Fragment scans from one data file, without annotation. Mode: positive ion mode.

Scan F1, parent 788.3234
Product m/z	intensity
294.142	4
365.180	8
390.108	5
604.202	28
675.237	59
788.323	100

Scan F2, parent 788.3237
Product m/z	intensity
604.197	11
675.211	5
675.240	46
788.324	100

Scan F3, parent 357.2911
Product m/z	intensity
160.064	16
161.071	5
173.072	21
357.290	100

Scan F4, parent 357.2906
Product m/z	intensity
120.045	5
160.063	12
161.070	4
173.071	19
357.290	100

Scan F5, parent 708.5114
Product m/z	intensity
327.078	5
383.140	13
439.204	46
495.267	100
551.329	67
607.390	70
663.453	79
708.503	17

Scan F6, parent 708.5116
Product m/z	intensity
327.076	5
383.144	16
439.203	33
495.266	100
551.329	63
607.391	59
663.414	4
663.456	69
708.502	16

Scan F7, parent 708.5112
Product m/z	intensity
327.080	5
383.143	15
439.204	39
495.266	100
551.329	64
607.391	67
663.454	70
708.506	25

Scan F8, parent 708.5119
Product m/z	intensity
327.079	7
383.139	14
439.204	39
495.266	100
551.295	5
551.329	60
607.392	58
663.454	65
708.502	19

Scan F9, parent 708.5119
Product m/z	intensity
327.079	5
383.142	14
439.203	40
495.267	100
551.329	67
607.392	60
663.453	63
708.505	21

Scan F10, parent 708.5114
Product m/z	intensity
327.076	7
383.142	17
439.204	43
495.267	100
551.283	2
551.329	66
607.392	75
663.454	81
708.505	21

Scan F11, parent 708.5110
Product m/z	intensity
327.081	5
383.141	13
439.204	38
495.267	100
551.328	61
607.392	63
663.454	65
708.501	19

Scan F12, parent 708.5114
Product m/z	intensity
327.079	7
383.142	18
439.204	35
495.266	100
551.300	7
551.329	67
607.391	64
663.408	3
663.453	65
708.503	22

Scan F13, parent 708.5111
Product m/z	intensity
327.081	5
383.142	14
439.204	36
495.267	100
551.329	61
607.392	67
663.454	66
708.503	23

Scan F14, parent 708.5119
Product m/z	intensity
327.079	6
383.143	17
439.205	44
495.266	100
551.329	65
607.393	65
663.455	75
708.503	19

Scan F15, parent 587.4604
Product m/z	intensity
362.190	4
418.250	5
419.253	6
474.311	6
475.317	18
531.379	11
587.465	100

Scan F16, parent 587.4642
Product m/z	intensity
362.190	4
363.192	5
418.254	6
419.253	11
474.314	7
475.318	23
531.380	13
587.464	100

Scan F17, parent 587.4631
Product m/z	intensity
306.125	5
362.190	6
363.189	6
418.249	5
419.254	9
474.312	10
475.316	27
531.380	14
587.465	100

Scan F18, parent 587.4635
Product m/z	intensity
362.187	5
363.191	5
418.249	5
419.256	7
474.317	7
475.291	3
475.318	27
531.378	13
587.465	100

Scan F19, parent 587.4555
Product m/z	intensity
362.186	17
363.190	21
418.255	19
419.254	30
474.314	26
475.317	100
531.380	36

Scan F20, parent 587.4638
Product m/z	intensity
306.125	5
362.187	8
363.190	6
418.254	6
419.255	15
474.313	10
475.317	36
531.383	14
587.465	100

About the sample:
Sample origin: Streptomyces sp.
Acquired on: Shimadzu 9030 QTOF
Study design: The sample is a Streptomyces extract analysed on a Shimadzu 9030 QTOF.
Method: Shimadzu 9030 QTOF, mzXML converted with MSConvert
Study: 16 mzXML trial Shimadzu with raw .lcd file and mzXML converted with MSConvet (peak picking level 1-2, 32-bit, no compression)
